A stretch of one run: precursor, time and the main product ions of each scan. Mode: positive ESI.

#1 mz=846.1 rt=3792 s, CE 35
835.8:678
810.2:293
801.0:420
788.3:198
781.4:999
779.9:196
778.6:384
767.4:126
751.4:661
655.5:448
649.6:321
634.2:181
625.3:271
425.2:742
374.2:396

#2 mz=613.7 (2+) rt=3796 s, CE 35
597.5:444
596.3:999
595.4:790
588.2:347
585.3:570
578.9:515
577.9:431
567.7:718
561.3:367
555.7:563
513.5:316
441.3:539
411.4:573
403.0:520
383.6:585
366.4:409
309.3:575
241.0:308

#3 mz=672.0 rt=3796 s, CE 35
653.3:999
637.5:794
625.8:551
613.2:415
598.3:274
584.8:841
567.1:304
557.2:567
556.4:423
541.4:455
526.1:313
523.5:328
512.9:261
507.4:432
469.7:596
453.8:677
349.1:433
323.0:402

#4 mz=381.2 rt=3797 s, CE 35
372.3:28
371.6:22
364.1:34
363.2:999
344.9:49
335.1:31
323.2:101
321.3:73
319.0:33
307.1:51
292.9:42
291.3:35
260.9:23
251.1:33
233.2:21
223.1:39
208.8:41

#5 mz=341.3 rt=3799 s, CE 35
341.2:24
323.3:999
305.3:37
299.2:27
283.2:20
253.2:34
247.2:58
231.1:30
209.1:29
163.1:23
147.0:27
135.1:35
121.1:25

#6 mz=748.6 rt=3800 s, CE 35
731.1:999
730.4:759
713.2:720
711.0:476
693.9:222
688.9:233
675.9:289
666.7:562
658.1:551
568.5:368
567.4:412
509.2:523
483.3:201
380.1:212
316.2:838
281.0:779

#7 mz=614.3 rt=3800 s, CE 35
606.0:437
605.1:417
597.5:860
596.1:545
580.6:999
578.2:274
568.7:292
548.5:661
543.0:196
539.3:229
524.4:372
523.7:284
455.2:469
425.4:341
384.3:327
367.4:285
326.2:292
310.0:198

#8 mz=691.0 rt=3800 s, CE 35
673.2:999
655.2:255
649.2:172
627.4:260
619.4:300
600.3:161
588.4:319
573.0:204
558.2:340
526.1:332
524.3:217
489.2:267
469.6:169
439.3:159
385.1:194
378.8:192
350.9:178
235.0:261

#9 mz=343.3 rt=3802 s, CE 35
325.3:999
307.2:34

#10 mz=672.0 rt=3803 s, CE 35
653.5:999
636.4:186
635.5:238
612.3:233
607.1:186
582.0:402
575.2:243
569.1:229
541.0:228
540.1:207
533.9:189
512.3:233
489.7:216
485.4:385
443.2:302
390.5:865
303.5:326
263.1:181

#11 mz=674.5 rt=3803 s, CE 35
665.1:999
656.6:741
655.5:149
646.1:331
637.8:276
635.7:243
633.1:220
625.4:226
617.8:210
612.9:160
589.2:150
516.2:278
500.3:252
499.3:250
467.7:599
331.1:202
309.2:144
267.0:199

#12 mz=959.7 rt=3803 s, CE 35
942.1:128
924.6:999
923.0:458
899.6:759
884.5:293
268.1:409

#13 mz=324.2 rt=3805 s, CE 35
268.2:999
212.0:35

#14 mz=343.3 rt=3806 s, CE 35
325.2:999
307.3:25

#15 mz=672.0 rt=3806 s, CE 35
654.6:999
653.5:500
636.1:370
626.1:481
614.4:365
611.2:436
514.3:676
499.2:371
486.3:333
449.3:419
441.2:492
438.0:481
409.0:461
383.5:607
379.0:345
367.4:604
325.3:372
306.2:500

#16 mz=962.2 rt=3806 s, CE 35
944.4:451
925.4:408
915.1:389
906.3:187
887.0:492
883.7:547
853.2:999
789.6:306

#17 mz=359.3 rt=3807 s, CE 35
344.7:41
342.2:70
341.1:999
339.2:22
331.0:33
323.3:109
313.2:97
290.8:26
285.2:61
276.1:39
271.0:63
268.7:49
257.2:49
255.2:36
251.2:86
235.0:35
197.1:44
122.8:29

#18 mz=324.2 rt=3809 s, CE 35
268.2:999
212.0:31

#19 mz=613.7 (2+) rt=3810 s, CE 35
1123.5:251
597.0:532
596.2:999
576.8:541
551.5:156
528.9:289
505.8:152
500.2:215
497.2:226
492.7:243
453.9:194
425.9:370
411.3:283
410.6:154
331.3:198
309.3:165
295.2:208
277.3:217

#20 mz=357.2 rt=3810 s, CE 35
339.2:999
321.2:93
315.2:25
283.2:37
245.2:31
212.9:31
209.1:27

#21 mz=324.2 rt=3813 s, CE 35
268.1:999
212.1:36

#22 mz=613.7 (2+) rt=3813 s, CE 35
704.6:443
613.6:509
597.5:382
596.4:553
595.4:927
578.0:314
567.9:758
565.5:594
558.0:646
553.3:592
523.6:999
499.5:389
485.3:258
415.5:242
362.3:277
349.5:369
197.2:234
183.0:259

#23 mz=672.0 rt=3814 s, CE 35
664.0:562
662.9:639
654.0:648
653.4:529
637.6:580
635.3:999
625.4:498
613.1:543
569.4:542
481.5:422
469.2:485
444.4:403
423.4:536
372.4:657
368.0:398
365.4:700
364.6:872
355.1:485

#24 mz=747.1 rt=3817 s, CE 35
738.0:309
728.7:999
711.1:309
702.5:202
699.5:362
698.3:134
694.0:361
651.2:287
646.6:191
584.7:397
558.3:256
550.4:282
438.5:462
413.3:296
368.0:160
351.2:229
327.3:228
264.3:234

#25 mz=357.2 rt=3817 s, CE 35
339.2:999
321.3:93
315.5:47
297.3:22
283.2:47
245.1:20
209.0:21
197.2:23

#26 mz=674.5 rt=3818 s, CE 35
655.9:999
639.3:117
636.1:263
631.5:308
603.5:175
586.9:694
584.0:307
572.4:124
567.8:168
542.4:126
534.8:402
526.1:322
488.3:193
457.3:241
402.1:175
341.4:224
314.3:139
238.4:167

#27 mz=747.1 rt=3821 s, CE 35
729.3:873
728.4:999
717.3:744
710.5:992
705.3:439
702.5:473
701.1:392
644.3:315
559.7:241
516.5:287
508.1:393
477.3:338
472.6:367
386.6:287
370.2:427
323.3:270
316.4:362
287.0:399

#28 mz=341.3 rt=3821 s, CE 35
323.3:999
305.2:47
283.2:37
281.1:34
247.2:41
135.0:41
120.9:26
109.0:26

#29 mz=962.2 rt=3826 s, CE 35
916.3:284
904.4:999
856.3:697
841.0:343
641.5:458
619.7:550
561.3:135
376.5:259

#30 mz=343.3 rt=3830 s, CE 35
325.2:999
307.3:35

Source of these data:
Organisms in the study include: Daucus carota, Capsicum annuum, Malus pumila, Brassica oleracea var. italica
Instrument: LTQ-FT (Thermo Fisher Scientific)
Run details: tissue: flesh of fruit; organism: Vitis sp.; isolate: KDRI2022_SE62_KP007
Title: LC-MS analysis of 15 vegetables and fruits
